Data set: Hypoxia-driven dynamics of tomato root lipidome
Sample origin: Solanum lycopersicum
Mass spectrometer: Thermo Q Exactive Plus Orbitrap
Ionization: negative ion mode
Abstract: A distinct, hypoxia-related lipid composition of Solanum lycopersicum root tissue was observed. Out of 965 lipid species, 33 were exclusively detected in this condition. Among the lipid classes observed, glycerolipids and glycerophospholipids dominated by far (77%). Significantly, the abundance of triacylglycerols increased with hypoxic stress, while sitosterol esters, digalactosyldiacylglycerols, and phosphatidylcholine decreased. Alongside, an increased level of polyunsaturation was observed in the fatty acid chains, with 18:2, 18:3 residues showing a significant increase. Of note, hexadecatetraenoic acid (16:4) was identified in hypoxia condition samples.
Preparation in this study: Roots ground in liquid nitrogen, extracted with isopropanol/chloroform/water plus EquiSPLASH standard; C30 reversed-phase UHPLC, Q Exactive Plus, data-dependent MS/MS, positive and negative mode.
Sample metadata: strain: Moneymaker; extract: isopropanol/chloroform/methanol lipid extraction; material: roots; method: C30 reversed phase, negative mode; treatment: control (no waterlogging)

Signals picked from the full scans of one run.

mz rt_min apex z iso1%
142.928 11.32 3.1e5 - -
114.933 11.34 1.9e5 - -
112.980 11.34 1.3e5 - -
113.023 11.35 1.7e5 - -
724.492 11.36 2.8e5 1 45
113.023 11.36 1.5e5 - -
130.928 11.36 1.3e5 - -
101.940 11.36 7.9e4 - -
113.987 11.37 4.6e5 - -
133.922 11.37 3.0e5 1 11
118.923 11.37 2.8e5 - -
145.930 11.37 2.3e5 - -
112.987 11.37 1.0e5 - -
728.478 11.37 9.3e4 1 50
795.527 11.37 6.7e4 - -
118.935 11.37 6.4e4 - -
113.925 11.39 3.6e5 - -
817.514 11.39 2.7e5 1 40
131.914 11.39 1.7e5 - -
190.920 11.39 6.5e4 - -
258.901 11.40 3.9e5 - -
117.918 11.40 2.3e5 - -
112.980 11.40 1.4e5 - -
160.917 11.40 1.0e5 - -
112.989 11.40 7.0e4 - -
117.935 11.41 5.1e5 - -
199.850 11.41 8.6e4 - -
118.925 11.42 1.1e5 - -
160.934 11.42 8.0e4 - -
259.900 11.42 7.7e4 - -
117.927 11.43 4.7e5 - -
142.928 11.43 3.2e5 - -
113.925 11.43 3.1e5 - -
100.924 11.43 1.9e5 1 9
303.898 11.43 1.3e5 - -
213.910 11.43 9.9e4 1 13
771.500 11.43 9.0e4 1 29
134.920 11.43 8.6e4 - -
103.039 11.43 8.1e4 - -
228.994 11.43 7.5e4 - -
226.978 11.44 3.9e5 - -
750.507 11.44 1.9e5 1 44
146.921 11.44 1.5e5 1 9
200.858 11.44 1.4e5 - -
112.988 11.44 1.4e5 - -
112.946 11.44 1.1e5 - -
113.022 11.45 1.4e5 - -
117.935 11.46 4.2e5 - -
796.513 11.46 2.9e5 1 40
770.498 11.46 1.9e5 - -
112.945 11.46 1.5e5 - -
114.988 11.46 1.1e5 - -
257.908 11.46 8.0e4 - -
112.981 11.47 1.4e5 - -
173.925 11.47 1.2e5 - -
158.990 11.47 1.2e5 - -
682.487 11.47 9.6e4 - -
113.023 11.48 1.6e5 - -
248.960 11.48 1.5e5 - -
116.919 11.53 2.4e5 - -
100.932 11.54 3.6e5 - -
146.922 11.56 7.7e4 - -
132.922 11.57 5.6e5 - -
705.471 11.60 6.9e4 - -
146.922 11.67 8.5e4 - -
146.922 11.69 9.2e4 - -
100.932 11.76 4.1e5 - -
742.547 11.79 3.5e5 1 47
985.610 11.79 2.7e5 1 57
959.594 11.82 4.2e5 1 53
149.936 11.83 2.4e5 - -
719.487 11.84 1.4e5 1 38
146.922 11.84 9.7e4 - -
112.980 11.84 7.1e4 - -
129.054 11.84 6.8e4 - -
113.987 11.87 2.8e5 - -
741.471 11.87 1.1e5 1 50
112.945 11.87 8.2e4 - -
112.980 11.87 7.7e4 - -
112.987 11.87 6.6e4 - -
113.024 11.88 8.8e4 - -
113.925 11.89 1.2e5 - -
226.978 11.89 6.3e4 - -
669.450 11.90 5.0e5 1 41
116.920 11.90 3.3e5 - -
715.456 11.90 8.4e4 1 43
112.946 11.90 8.1e4 - -
114.988 11.90 6.4e4 - -
784.513 11.90 5.1e5 1 44
142.928 11.90 1.1e5 - -
146.922 11.90 1.1e5 - -
112.981 11.91 8.5e4 - -
112.945 11.92 8.4e4 - -
886.535 11.93 3.0e5 1 65
726.550 11.93 1.1e5 1 49
116.919 11.94 3.3e5 - -
840.545 11.94 1.8e5 1 52
113.023 11.94 1.1e5 - -
814.560 11.94 1.1e5 1 48
112.980 11.95 6.6e4 - -
767.531 11.96 1.9e5 1 40
859.534 11.97 3.6e5 1 50
117.935 11.98 2.0e5 - -
113.023 11.99 1.0e5 - -
146.922 12.01 1.0e5 - -
113.023 12.03 7.1e4 - -
951.234 12.05 2.6e5 1 79
146.922 12.06 9.4e4 - -
116.920 12.07 2.0e5 - -
146.922 12.11 8.6e4 - -
117.935 12.14 1.6e5 - -
146.922 12.15 9.3e4 - -
134.893 12.16 3.4e5 - -
136.890 12.16 1.1e5 - -
561.523 12.16 6.4e4 1 41
838.433 12.16 7.1e4 1 57
116.920 12.18 1.9e5 - -
707.486 12.22 1.5e5 1 38
702.498 12.22 7.6e4 - -
831.530 12.23 1.1e5 1 51
783.641 12.26 2.6e5 - -
845.427 12.26 2.1e5 1 54
598.505 12.29 2.5e5 1 37
782.638 12.30 4.6e5 - -
742.502 12.30 3.0e5 1 45
113.023 12.30 1.1e5 - -
784.644 12.30 6.6e4 1 20
116.919 12.32 3.0e5 - -
666.492 12.32 7.6e4 1 53
112.980 12.32 6.5e4 - -
405.337 12.32 9.4e4 1 30
146.922 12.34 9.6e4 - -
112.980 12.36 8.4e4 - -
100.932 12.37 5.3e5 - -
753.541 12.37 4.8e5 1 45
596.489 12.38 2.2e5 1 36
664.477 12.38 1.9e5 1 42
710.466 12.38 1.2e5 1 59
113.987 12.38 3.1e5 - -
112.944 12.38 8.1e4 - -
756.518 12.40 7.0e4 1 50
835.558 12.41 7.7e4 1 55
113.023 12.42 1.0e5 - -
112.980 12.42 9.5e4 - -
146.922 12.43 9.4e4 - -
771.518 12.46 8.3e4 - -
231.931 12.47 1.7e5 - -
142.928 12.49 1.4e5 - -
973.610 12.51 2.6e5 1 53
707.487 12.51 1.1e5 1 43
114.988 12.52 8.2e4 - -
136.890 12.52 7.1e4 - -
113.022 12.52 7.0e4 - -
859.534 12.53 3.1e5 1 57
113.925 12.53 2.1e5 - -
776.545 12.53 1.8e5 1 46
112.980 12.53 1.3e5 - -
219.878 12.53 8.9e4 - -
216.879 12.53 8.4e4 - -
113.987 12.55 4.3e5 - -
117.935 12.55 3.4e5 - -
113.023 12.59 1.7e5 - -
114.933 12.59 1.3e5 - -
798.528 12.59 1.3e5 - -
112.987 12.59 1.1e5 - -
226.978 12.60 2.5e5 1 6
684.469 12.61 7.8e4 - -
799.532 12.61 6.3e4 - -
116.919 12.62 5.3e5 1 9
145.930 12.62 1.4e5 - -
786.573 12.62 9.6e4 - -
765.526 12.62 6.9e4 1 30
145.049 12.63 2.1e5 - -
142.928 12.63 2.0e5 - -
160.973 12.63 1.9e5 - -
873.549 12.63 6.8e4 1 46
157.049 12.63 6.3e4 - -
117.935 12.65 3.2e5 - -
156.980 12.66 3.1e5 - -
145.922 12.67 4.7e5 - -
160.917 12.67 8.2e4 - -
772.513 12.68 4.8e5 1 41
113.925 12.68 2.3e5 - -
133.922 12.68 2.1e5 1 13
683.465 12.68 1.8e5 - -
100.924 12.68 1.4e5 1 6
764.523 12.68 1.3e5 - -
222.878 12.68 1.3e5 - -
739.540 12.68 1.2e5 - -
200.858 12.68 7.4e4 - -
116.919 12.69 5.6e5 - -
212.910 12.69 4.3e5 - -
117.918 12.69 1.5e5 - -
112.988 12.69 1.4e5 - -
114.933 12.69 1.4e5 - -
138.018 12.69 1.1e5 - -
118.925 12.69 8.2e4 - -
117.927 12.70 3.2e5 - -
258.901 12.70 2.1e5 - -
131.914 12.70 1.1e5 1 13
